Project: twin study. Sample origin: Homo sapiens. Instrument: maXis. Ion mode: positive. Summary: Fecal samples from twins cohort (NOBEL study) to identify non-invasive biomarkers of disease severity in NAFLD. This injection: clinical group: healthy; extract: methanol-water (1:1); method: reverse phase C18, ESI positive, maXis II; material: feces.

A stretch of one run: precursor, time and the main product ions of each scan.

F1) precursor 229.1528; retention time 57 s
86.0944,729
96.0505,95
108.0795,103
116.0698,999
129.9368,140
144.0430,59
158.1222,103
161.9546,149
164.0759,103
169.0179,81
171.0060,122
181.9501,135
182.0825,140
183.1757,95
194.1937,63
205.0153,50

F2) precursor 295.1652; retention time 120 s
84.0785,198
86.0961,101
91.0528,465
100.0740,85
105.0557,113
119.0549,85
132.1034,121
135.0565,101
136.0742,999
146.0981,85
150.0767,89
150.0948,89
173.1455,89
177.9755,174
181.9181,101
186.0466,105
186.1234,109
210.0595,85
210.9527,81
218.1410,81
221.1878,125
222.0591,81
223.1659,93
232.1352,105
243.0866,93
243.8978,89
249.1553,202
258.2516,101
261.1380,133
265.1478,125
272.0860,105
278.1399,105
279.0811,117
287.1392,138
293.1450,138
295.1667,817

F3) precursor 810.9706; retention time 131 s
100.0737,151
112.0463,105
126.0513,248
128.0692,538
138.0525,434
146.0812,139
168.0640,213
170.0790,879
188.0907,999
189.0874,89
203.0873,147
204.0865,275
207.0442,97
236.0867,170
260.0793,128
289.0329,93
298.1602,101
321.9911,147
327.0824,89
388.2212,116
394.0175,120
396.0987,93
405.1503,108
407.1675,116
421.1474,461
423.1640,166
506.1875,101
545.0780,101
572.2053,101
590.1943,105
598.9542,108
608.2023,174
608.2407,395
609.2033,105
616.1707,97
639.2380,93

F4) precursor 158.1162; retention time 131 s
97.0632,111
98.9740,53
106.9907,83
116.9773,53
124.9963,77
140.1041,155
141.0199,53
158.1165,999

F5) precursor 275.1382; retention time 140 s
84.0796,45
102.0544,42
122.0990,44
127.0347,45
132.0801,48
132.1055,42
140.0698,37
140.0954,37
158.1186,39
161.0763,52
167.0856,48
169.0512,37
175.1195,36
178.0857,102
180.1053,39
187.0548,42
200.1790,47
206.0417,37
208.7764,44
209.1052,48
212.0779,50
222.0884,48
224.1155,55
228.1070,40
229.0783,36
240.0639,58
243.0598,37
250.9681,39
251.0844,42
251.1387,58
252.1223,58
255.1079,56
273.0899,44
275.1381,999

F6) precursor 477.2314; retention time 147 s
75.0409,186
84.0428,131
84.0803,334
86.0931,271
110.0670,161
116.0557,114
120.0818,271
123.0686,119
143.0781,178
158.1033,114
163.0546,165
165.0172,131
169.0632,131
170.0629,140
180.0970,127
181.0712,182
193.0695,152
229.1564,186
243.1436,233
247.1467,119
252.0663,127
253.1006,127
257.1109,127
265.1434,161
286.1264,131
293.1993,123
296.1113,182
302.1136,220
309.1287,140
324.1650,140
345.0058,119
352.1783,135
361.1958,119
395.0248,123
450.1913,119
477.2322,999

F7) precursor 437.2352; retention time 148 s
84.0786,160
86.0974,48
99.0875,52
110.0701,45
120.0779,94
134.0565,48
136.0786,58
164.0689,46
166.1101,46
195.1175,66
197.0932,58
201.0712,61
205.0816,45
209.0938,52
216.1363,51
221.0578,46
222.0690,75
224.1184,48
225.1141,51
235.1218,52
253.1040,54
255.0382,57
261.0933,58
263.0854,73
283.0944,69
298.1299,57
301.1616,66
334.2283,46
360.1847,67
372.1643,46
376.0485,48
380.4500,60
393.2202,51
395.1976,52
395.6866,49
437.2374,999

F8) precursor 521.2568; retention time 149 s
86.0970,80
87.0993,66
93.0460,33
120.0804,41
127.0379,42
130.0623,36
154.0496,43
166.0799,35
169.0755,67
196.0544,34
196.1489,36
197.0894,36
202.0816,43
210.0612,35
215.0977,34
229.1748,38
241.1346,37
245.1322,45
250.1128,38
256.1166,47
264.1190,42
275.0363,38
300.1904,79
315.1643,58
372.1531,42
386.2042,59
448.6567,35
458.2071,34
466.4467,36
486.2366,37
492.6685,35
506.1926,36
518.2700,48
518.3286,37
519.2692,85
521.2569,999

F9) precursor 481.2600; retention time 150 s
84.0779,63
86.0931,54
115.0522,29
120.0799,53
129.1081,29
130.0984,35
138.0867,40
139.0853,37
159.0773,45
161.0800,28
169.0751,30
176.1061,43
178.1109,52
181.0977,37
191.1240,31
205.1355,29
209.1076,42
209.1811,33
233.0914,30
261.1426,33
279.1725,30
314.1783,32
341.6684,30
343.1370,30
348.1590,51
367.7130,34
379.1546,34
403.1365,29
423.2238,31
431.0925,30
453.0933,30
466.2368,40
478.1837,37
478.2541,40
479.1442,50
481.2645,999

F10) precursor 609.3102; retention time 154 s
81.0170,22
86.0983,29
121.0841,20
137.0508,22
138.0867,24
151.0843,24
155.1176,22
156.0410,34
175.0836,27
198.1179,27
201.0471,31
210.0886,33
217.1001,26
221.0777,21
225.1246,50
229.0345,26
229.1476,28
266.0834,21
270.1417,31
286.1133,28
299.0916,24
328.1819,22
379.1235,24
426.1074,22
451.1408,22
474.1823,25
482.7455,22
492.1617,25
492.2693,21
494.1920,22
509.2782,24
527.7658,32
576.7062,22
606.2263,23
607.2611,28
609.3110,999

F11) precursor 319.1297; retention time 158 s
84.0806,253
123.0671,188
150.0898,184
151.0975,285
155.0972,167
159.0566,171
170.0527,167
172.0710,379
174.0895,200
182.0901,253
185.1130,171
190.1098,184
195.0883,196
198.0778,334
203.1192,342
205.0924,192
213.1021,281
213.1372,175
225.0682,220
225.1019,171
226.0708,306
227.1206,167
228.1216,342
231.1108,444
241.0943,461
241.1277,404
242.1345,249
246.1347,795
257.1640,587
259.1477,212
283.1050,408
284.1394,200
285.1270,196
301.1154,253
301.1543,999
302.1608,216

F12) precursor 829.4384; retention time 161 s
114.0615,31
129.1012,50
174.1073,28
181.0120,31
185.0946,35
187.1420,42
191.0798,31
215.0945,42
221.0851,28
222.0676,37
255.1089,40
266.1223,32
270.1030,51
273.1273,39
300.2033,36
303.1175,40
303.1530,33
305.1521,37
324.1322,35
331.1640,32
355.1812,30
372.1527,38
431.2699,29
461.6984,30
500.7236,35
533.2474,32
625.1922,30
626.8119,28
740.4195,32
748.4053,28
777.3633,29
808.4557,30
810.2404,43
825.4655,38
827.3267,31
829.4365,999

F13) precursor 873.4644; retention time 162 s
86.0928,39
87.0401,43
133.0846,64
150.0547,39
155.0722,42
159.0995,56
164.0725,45
205.0939,33
237.1504,35
242.1324,34
248.1440,34
268.1295,42
272.1484,37
279.1439,45
280.1449,35
303.1308,45
309.1614,39
312.1489,42
345.1573,37
349.1653,34
352.1302,39
355.1842,34
393.0930,37
424.2590,36
433.2461,36
451.1624,35
482.1852,37
486.1359,34
570.3284,34
607.6605,36
758.2773,44
853.4670,38
869.0386,39
870.8677,34
871.5302,35
873.4644,999

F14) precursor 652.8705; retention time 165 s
84.0755,115
86.0949,193
87.0398,204
89.0580,901
99.0424,175
111.0396,133
120.0757,104
131.0660,204
133.0845,999
155.0724,142
173.0704,109
175.0998,164
177.1115,371
181.0848,107
199.0937,238
207.0539,238
219.0949,100
221.1442,120
239.1512,149
243.1207,275
283.0935,102
283.1734,202
287.1491,282
305.1593,120
318.0868,102
327.1982,107
331.1737,133
335.1032,115
371.2369,135
393.2055,260
415.2499,127
419.2409,104
481.2586,229
525.2960,166
569.3174,124
630.3264,142

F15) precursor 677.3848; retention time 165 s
87.0426,211
89.0582,911
90.0627,56
95.0496,59
113.0552,48
133.0849,999
134.0889,104
137.0589,55
155.0691,69
175.0973,58
177.1113,314
195.1249,60
199.0941,108
239.1498,46
243.1282,48
261.1332,53
265.1655,70
269.1385,59
283.1752,114
284.1753,48
287.1469,140
305.1578,89
331.1789,125
349.1823,129
375.1989,56
393.2073,76
419.2332,54
437.2370,114
481.2664,109
525.2906,76
666.3745,88
666.8831,78
674.3552,636
674.8582,435
675.3585,172
675.8572,101

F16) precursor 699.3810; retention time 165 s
87.0438,65
89.0583,290
99.0434,34
111.0398,40
133.0593,36
133.0840,272
145.0190,31
155.0649,46
177.1092,117
199.0968,72
205.0161,32
207.0520,79
221.1385,39
243.1194,77
244.1269,34
251.0759,52
261.1296,55
277.0942,63
287.1515,34
305.1543,47
321.1201,37
331.1741,42
349.1829,94
365.1491,40
437.2334,113
481.2659,47
482.2600,41
525.2903,77
569.3257,38
674.3522,61
688.3849,36
696.3665,503
696.8672,315
697.3710,203
697.8668,51
699.3767,999

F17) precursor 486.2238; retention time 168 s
123.0750,49
124.0741,128
138.0679,42
138.0900,228
157.0689,48
159.0912,46
168.0674,191
176.0702,53
177.1108,43
182.0824,118
189.0913,45
200.0938,54
213.1072,43
229.1041,57
229.1541,59
239.1189,70
256.1676,54
261.1302,54
267.1112,87
268.1005,70
270.1013,66
271.1039,85
272.1233,43
284.1274,46
289.1175,101
304.1141,45
345.1407,434
346.1418,55
349.0864,49
349.1381,999
350.1441,107
423.0840,43
439.7735,52
484.2446,48
484.3091,184
486.2234,66

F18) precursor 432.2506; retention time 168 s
86.0974,144
105.0667,67
126.0925,109
128.0628,93
132.0829,101
133.0735,83
134.0947,121
145.0931,69
146.0797,111
147.0880,188
149.0987,67
164.0776,109
173.1339,87
175.0842,71
180.1080,69
181.0956,251
187.0887,75
191.0777,71
193.0982,594
194.0988,140
195.1079,77
205.1021,305
206.0994,133
210.1352,99
217.1615,69
261.1601,73
263.1748,235
264.1879,71
289.1661,83
301.1581,89
307.1644,198
308.1765,228
309.1739,103
310.1784,101
319.1646,210
432.2473,999

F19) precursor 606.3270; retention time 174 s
131.0582,22
132.0777,28
133.0765,30
149.0726,24
163.0862,25
166.0850,109
168.1002,117
191.0829,48
212.1347,23
225.1255,42
226.1058,26
235.1200,24
237.1385,25
238.1387,43
254.1447,26
259.0971,33
285.1394,35
297.1589,29
298.1588,26
299.1606,27
300.1393,27
301.1521,38
325.1199,25
357.1664,53
358.1767,779
359.1789,288
360.1824,45
371.1577,155
372.1638,22
411.2414,23
453.2142,22
481.2505,39
482.2395,39
483.2570,30
603.3121,26
606.3270,999

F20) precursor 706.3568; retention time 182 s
136.0700,44
164.0676,50
233.1132,64
234.1186,33
247.1194,35
267.1162,32
277.1336,31
282.1370,41
293.1286,98
295.1447,32
299.1236,47
310.1309,38
311.1381,39
312.1424,36
324.1504,96
325.1573,79
326.1645,163
327.1684,79
337.1618,48
338.1681,57
339.1706,38
340.1822,118
341.1834,34
384.1630,69
385.1718,86
386.1834,36
387.1880,43
398.1846,129
399.2014,42
414.2148,34
458.2082,999
459.2128,376
460.2153,40
467.2724,40
509.2552,50
706.3569,508

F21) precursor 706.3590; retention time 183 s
173.1254,35
176.1083,36
188.0458,37
234.1160,34
247.1260,47
287.1396,36
293.1285,130
295.1498,64
296.1440,41
297.7365,39
301.1498,69
311.1475,34
326.1607,117
327.1725,44
338.1725,41
339.1672,38
340.1784,75
354.1944,37
368.1404,39
384.1792,37
385.1793,56
398.1782,83
399.1779,37
401.1992,34
428.1704,33
456.2020,44
458.2072,919
459.2125,359
468.2256,51
511.1766,38
551.7524,39
582.2918,71
703.2797,34
703.3774,51
704.2986,48
706.3579,999

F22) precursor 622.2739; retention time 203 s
136.0747,92
159.1132,85
192.0904,81
211.1204,260
223.1040,79
224.1274,96
235.1150,75
264.1249,96
265.1297,81
271.1288,85
273.1088,75
290.1632,96
317.0940,85
343.1199,90
343.1653,999
344.1686,279
351.0096,75
361.0892,118
363.0835,106
393.9718,104
405.0779,104
407.1003,102
423.0907,106
466.2360,189
467.2426,126
469.1196,90
470.1199,77
512.1602,102
528.1460,195
529.1517,173
530.1471,277
531.1387,85
532.1452,122
591.3161,260
592.3315,185
604.6355,75

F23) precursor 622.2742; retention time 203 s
164.0686,179
196.1005,174
210.1136,194
213.1341,111
223.1208,103
224.1251,138
225.1360,159
227.1247,113
229.9188,176
237.0877,106
238.1381,176
245.9390,103
250.1192,116
269.1221,113
279.1503,143
283.1461,234
299.1462,116
333.0521,108
333.9548,121
343.1684,868
344.1697,388
365.0855,151
423.0863,219
466.2340,304
467.2439,267
511.1405,116
528.1464,591
529.1510,169
530.1271,181
530.1598,224
531.1517,191
532.1516,123
546.1693,116
591.3156,999
592.3168,521
593.3321,226

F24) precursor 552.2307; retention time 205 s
85.0664,110
108.0927,106
113.0944,110
122.0591,103
135.0930,99
147.1104,128
160.0873,117
201.1596,117
205.0764,106
235.2137,113
255.0910,103
283.1224,135
284.1281,103
319.0889,106
319.1703,124
320.1236,113
327.2613,117
339.2770,117
395.2282,701
413.2373,772
414.2507,142
417.2325,145
424.1640,124
431.2398,358
470.3011,103
493.1929,432
511.2242,117
511.2855,117
512.2183,174
513.1876,128
529.2100,999
530.2043,170
531.2112,213
531.5074,131
547.2231,418
549.3273,170

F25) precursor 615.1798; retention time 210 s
453.0872,28
454.1006,21
455.1115,19
464.0714,12
465.0653,13
465.0885,18
466.0957,28
467.1044,45
468.1172,38
469.1214,28
470.1231,16
478.1063,12
479.1074,25
480.1170,55
481.1233,85
482.1255,109
483.1340,58
492.1164,13
494.1272,35
495.1367,85
495.1857,19
496.1450,243
496.2038,15
497.1523,419
498.1540,142
499.1697,15
511.1742,50
516.2665,13
538.1599,18
541.1390,15
555.1531,15
556.1637,369
557.1649,176
558.1638,20
597.1656,25
615.1799,999

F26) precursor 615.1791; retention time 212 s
119.0108,82
189.0495,94
241.0862,90
278.1633,82
286.0648,82
293.2184,90
303.1745,90
319.1667,94
322.8469,138
328.1050,105
331.1752,86
346.1212,90
365.1297,86
385.2348,109
388.2582,109
441.1807,82
450.0627,90
467.1086,127
478.0948,86
479.1004,210
481.1226,460
496.1447,587
496.2860,146
497.1440,647
499.1421,94
520.2062,86
545.9489,123
556.1722,647
557.1724,138
558.1694,97
585.6445,94
594.3448,191
597.3497,131
601.3472,112
605.8268,97
615.1790,999

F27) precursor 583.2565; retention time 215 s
154.0806,87
179.0585,96
186.0931,71
188.0969,81
209.1071,314
226.1128,90
227.1137,152
236.1041,85
238.1138,160
240.1258,154
253.1329,87
267.1107,73
268.1085,71
269.1306,187
272.1321,92
297.1208,999
297.1610,121
298.1193,117
299.1418,173
300.1122,104
300.1416,248
301.1526,106
314.1339,90
317.1573,92
338.1158,79
380.2382,69
390.1695,96
403.0461,85
419.1760,94
421.1621,71
425.2126,85
435.1855,102
438.2101,81
463.2076,106
509.2247,175
583.2579,751

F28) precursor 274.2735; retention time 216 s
81.0709,45
88.0724,253
93.0677,59
106.0838,101
188.9992,59
235.0287,108
244.1384,97
251.0830,59
252.1240,114
274.2696,999

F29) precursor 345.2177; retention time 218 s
115.0514,46
118.0637,84
123.0529,62
132.0438,39
133.0818,39
146.0607,245
147.0555,221
155.0618,50
156.0777,66
161.0706,141
162.0539,46
170.0615,140
173.0705,146
175.0841,61
184.0721,288
185.0757,179
186.0849,61
187.0805,77
188.0394,41
189.0657,66
199.0880,46
200.0967,89
201.0696,77
201.1030,44
202.0799,52
215.0590,42
216.0675,52
219.0782,119
227.1269,41
270.1176,41
284.2004,290
285.1969,515
285.2293,56
286.1967,140
328.1852,75
345.2160,999

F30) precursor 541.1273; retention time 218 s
112.0464,42
174.1014,41
180.0748,45
209.1316,51
252.1207,45
291.0536,51
332.1737,42
335.0861,67
335.2029,65
364.0644,61
365.0883,55
380.0634,45
381.1174,60
395.4850,45
398.1022,48
401.0808,49
403.0946,42
409.0992,55
410.1075,47
411.0647,57
412.0937,57
422.0976,51
423.0991,67
424.0995,81
425.1009,77
429.1233,52
452.0925,79
454.0983,105
461.2184,52
483.1054,42
485.1146,49
486.1069,45
498.4909,48
499.2175,54
538.2119,42
541.1278,999

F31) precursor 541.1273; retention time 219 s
86.0952,60
120.0773,48
142.0478,52
183.0927,60
221.1197,52
277.1339,54
280.0197,58
286.1077,68
298.1096,57
305.0591,54
314.1270,74
315.0388,48
315.2155,52
317.0674,57
333.1767,61
338.0351,48
358.1520,63
360.1704,129
367.1835,48
381.0679,60
388.1661,49
410.0845,71
414.0688,54
415.0703,60
422.0958,83
424.0883,52
424.1137,72
424.1440,52
425.1035,71
453.1109,71
454.0934,101
482.1077,109
483.1158,66
539.1212,58
539.3115,55
541.1262,999

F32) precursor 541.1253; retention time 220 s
129.0688,17
138.1471,20
142.9373,20
154.1244,19
204.0769,17
260.0453,20
261.1024,18
262.1437,19
273.1308,20
277.1315,21
294.1265,18
305.0327,18
307.8130,17
330.1590,23
333.0773,26
342.1534,20
355.3798,18
360.1649,36
392.0651,26
393.0942,20
395.0774,18
396.1100,32
400.1432,18
425.0948,18
426.1002,18
454.0878,36
455.0982,29
456.1132,26
482.1191,40
483.1186,32
486.3123,19
502.3216,20
522.2278,19
539.1342,19
539.3455,26
541.1247,999

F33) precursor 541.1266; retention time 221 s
119.0836,50
121.0958,59
124.0748,48
150.9670,52
185.1600,48
223.0977,68
248.1116,61
251.1176,61
261.1230,48
263.0229,46
277.1336,55
277.1805,62
280.1246,48
288.1164,82
289.0398,73
309.0833,55
324.0075,68
330.0382,50
330.1779,66
341.9541,48
342.1281,64
344.1353,61
354.0695,71
368.0720,55
398.1143,61
408.0614,80
417.8073,55
423.0900,87
424.1120,80
426.1053,71
455.1053,87
464.0692,53
467.3270,55
539.1004,103
539.3895,50
541.1280,999

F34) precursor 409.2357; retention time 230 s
93.0667,97
109.0938,71
133.8372,99
145.0974,44
154.0724,47
161.1367,71
179.1442,78
199.1070,65
245.1855,60
289.1749,52
310.0917,58
339.2232,42
343.2125,73
352.1611,47
372.3249,34
401.8026,71
402.2836,60
406.0458,37
407.0532,34
409.2380,999

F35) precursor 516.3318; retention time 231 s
83.0577,39
84.0837,32
86.0583,67
88.0373,34
110.0603,34
128.0713,102
129.0737,68
137.0943,32
140.0720,38
144.1125,36
145.1010,39
145.1144,44
166.0896,41
169.0986,59
189.1236,41
195.1159,34
201.0262,34
213.1651,43
253.1288,43
258.2375,31
259.1329,37
295.2033,40
297.1826,37
302.2122,52
307.2478,64
367.7057,38
370.2632,32
413.2308,75
454.3268,49
465.2507,34
495.2918,33
498.3281,90
499.3180,94
514.3622,33
514.5533,31
516.3304,999

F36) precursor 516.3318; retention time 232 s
95.0808,55
107.0858,47
120.0832,49
121.0973,88
129.0756,117
158.1018,47
161.0910,47
168.0692,58
171.1150,76
178.0896,56
180.1067,93
199.1577,58
201.1464,82
202.9980,47
205.1014,55
208.8637,56
209.9951,47
213.0303,51
243.1831,51
251.1059,51
316.0845,55
397.2715,49
405.2796,64
433.8798,51
435.2834,90
463.0281,64
463.9374,47
464.2574,84
465.2557,56
466.2600,49
498.2682,60
498.3163,150
498.3506,70
499.3215,113
513.3759,58
516.3337,999

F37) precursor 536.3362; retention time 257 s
107.0814,92
119.0869,92
120.0780,395
121.0836,145
123.0818,127
128.0614,99
141.0026,92
143.0865,138
145.1018,282
147.1194,205
166.0889,688
169.1033,124
171.1216,127
178.0786,102
191.1101,120
197.1398,138
199.1543,109
202.1777,127
205.0582,134
213.1578,131
223.1378,102
243.1348,124
244.0947,102
252.1123,102
269.1124,92
305.2195,95
307.2452,102
325.2517,466
349.0544,131
371.2567,558
372.2556,176
426.3454,95
444.1539,102
444.2072,102
519.2457,99
536.3365,999

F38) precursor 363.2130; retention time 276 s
99.9330,90
105.0684,87
162.9876,130
238.0987,83
238.9868,106
284.3075,43
288.0839,98
308.2110,130
319.1119,118
347.2015,71
347.3166,83
359.2452,55
361.2273,106
361.2530,98
363.2159,999

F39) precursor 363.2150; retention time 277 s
86.0970,122
216.1748,67
265.1810,76
278.1431,109
282.0726,63
291.0846,122
297.1266,67
297.2982,126
300.3760,55
303.0148,109
311.1536,88
340.2238,67
347.3115,126
363.2144,999

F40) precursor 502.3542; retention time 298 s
82.0660,32
85.0265,38
91.0543,38
107.0807,21
111.0674,17
112.0744,23
116.0750,18
129.0676,21
130.0834,17
131.0853,20
135.1182,56
149.1317,21
159.1150,17
163.1479,20
165.9147,17
177.1286,22
180.0975,22
193.0114,18
195.1387,26
221.1523,26
240.2620,19
278.8521,20
281.2356,24
327.2870,54
327.9449,27
335.1623,17
336.1090,29
340.1463,27
390.2936,17
435.1122,18
449.2502,23
474.2173,22
484.3403,28
499.3116,24
499.3681,20
502.3539,999
